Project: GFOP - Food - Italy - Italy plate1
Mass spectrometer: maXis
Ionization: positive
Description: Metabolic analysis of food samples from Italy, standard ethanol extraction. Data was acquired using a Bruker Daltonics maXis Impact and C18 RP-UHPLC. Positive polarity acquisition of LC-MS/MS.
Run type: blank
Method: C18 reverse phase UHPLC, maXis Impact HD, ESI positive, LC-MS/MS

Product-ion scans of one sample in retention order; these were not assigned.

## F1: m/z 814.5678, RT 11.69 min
812.6728 4
814.5728 100

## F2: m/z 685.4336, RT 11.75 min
685.4370 100

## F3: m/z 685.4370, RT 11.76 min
683.4829 1
685.4358 100

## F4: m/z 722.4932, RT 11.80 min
495.2658 16
496.2693 5
551.3278 19
552.3303 7
607.3909 17
608.3968 8
663.4528 16
664.4554 6
685.4361 100
686.4392 22

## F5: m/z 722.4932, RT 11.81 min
495.2654 19
496.2677 6
551.3284 22
552.3335 7
607.3931 20
608.3919 8
663.4548 12
664.4599 5
685.4355 100
686.4404 24

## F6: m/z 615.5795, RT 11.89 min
615.5804 100

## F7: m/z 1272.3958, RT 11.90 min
265.2533 2
309.2792 28
310.2825 7
1269.9185 3
1270.4238 3
1272.4001 100

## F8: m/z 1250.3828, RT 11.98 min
265.2531 2
309.2794 38
310.2808 7
311.2857 4
353.3065 2
1247.3997 3
1247.9106 3
1248.4163 4
1250.3844 100

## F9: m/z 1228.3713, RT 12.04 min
309.2785 39
310.2808 8
1224.3516 3
1224.8617 4
1225.3761 5
1225.8977 5
1226.3899 3
1228.3702 100

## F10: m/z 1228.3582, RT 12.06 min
309.2787 38
310.2831 5
1224.3682 4
1224.8684 4
1225.3936 5
1225.8938 5
1226.3843 3
1228.3734 100

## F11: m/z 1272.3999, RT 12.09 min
309.2786 43
310.2821 6
1269.9219 2
1270.4156 3
1272.3972 100

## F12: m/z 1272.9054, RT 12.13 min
265.2545 2
309.2785 33
310.2791 8
701.4774 2
1269.9052 2
1270.4209 5
1270.9213 4
1272.8966 100

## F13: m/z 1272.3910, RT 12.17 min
309.2774 38
310.2841 5
311.2917 2
353.3014 2
701.4848 3
1269.4293 3
1269.9084 3
1270.3947 2
1272.3964 100

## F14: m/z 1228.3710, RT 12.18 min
309.2791 35
310.2826 9
1224.3594 3
1224.4025 3
1224.8784 6
1225.3817 4
1225.8972 6
1226.3748 5
1226.8572 3
1228.3719 100

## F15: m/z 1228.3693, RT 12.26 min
309.2785 33
310.2831 8
1224.3595 3
1224.8850 5
1225.3909 7
1225.8926 7
1226.3884 5
1228.3739 100

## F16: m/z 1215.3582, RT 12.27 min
283.2645 10
309.2806 30
310.2821 6
1212.8883 5
1215.3586 100

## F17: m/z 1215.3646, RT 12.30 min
283.2626 6
309.2780 25
310.2856 3
1215.3639 100

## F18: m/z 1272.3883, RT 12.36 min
309.2787 39
310.2813 7
569.4087 2
833.5670 2
1269.4325 2
1269.9071 2
1270.4086 3
1272.3956 100

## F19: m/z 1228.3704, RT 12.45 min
309.2776 25
310.2832 5
1224.3469 5
1224.8906 4
1225.3871 6
1225.8900 3
1226.4126 3
1228.3705 100

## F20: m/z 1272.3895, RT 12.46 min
309.2775 34
310.2831 7
613.4299 3
1269.9233 3
1272.3945 100

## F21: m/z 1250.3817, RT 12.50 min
265.2494 1
309.2777 29
310.2816 6
1247.4076 3
1247.9006 4
1248.4207 2
1250.3857 100

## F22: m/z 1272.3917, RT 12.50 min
309.2797 34
310.2809 5
353.3024 3
1269.9302 3
1272.3944 100

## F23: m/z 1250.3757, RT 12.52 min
265.2500 2
309.2779 30
310.2822 8
1247.4009 2
1248.4027 2
1250.3827 100

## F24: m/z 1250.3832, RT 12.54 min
309.2783 24
310.2813 8
311.2868 2
1247.8937 2
1248.4113 3
1250.3832 100

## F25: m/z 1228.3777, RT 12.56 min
309.2786 29
1224.3843 4
1224.8629 5
1225.3875 8
1225.9065 7
1228.3722 100

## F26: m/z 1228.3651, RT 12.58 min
265.2541 4
309.2796 32
310.2839 5
1224.3584 3
1224.8695 6
1225.3816 5
1228.3699 100

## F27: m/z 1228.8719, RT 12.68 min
309.2781 46
310.2814 9
1225.3777 8
1225.8734 7
1228.8718 100

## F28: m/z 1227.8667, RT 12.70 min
265.2521 5
309.2803 41
310.2828 6
1224.3813 8
1224.8624 5
1225.8920 7
1227.8662 100

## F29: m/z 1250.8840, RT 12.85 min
309.2801 32
310.2837 6
1248.3942 4
1248.9122 4
1250.8872 100

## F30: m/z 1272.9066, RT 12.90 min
309.2799 26
310.2789 7
1272.8971 100

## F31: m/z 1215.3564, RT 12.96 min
283.2637 9
309.2784 21
310.2793 5
1215.3645 100

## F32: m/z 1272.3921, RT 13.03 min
265.2518 3
309.2785 35
310.2840 7
311.2862 2
1269.4049 3
1269.9207 5
1270.4216 3
1272.3978 100

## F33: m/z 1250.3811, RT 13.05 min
265.2511 2
273.2576 2
309.2779 33
310.2811 10
311.2956 2
335.2949 2
353.3051 3
1247.3950 4
1247.9219 3
1248.4091 3
1248.8789 2
1250.3849 100
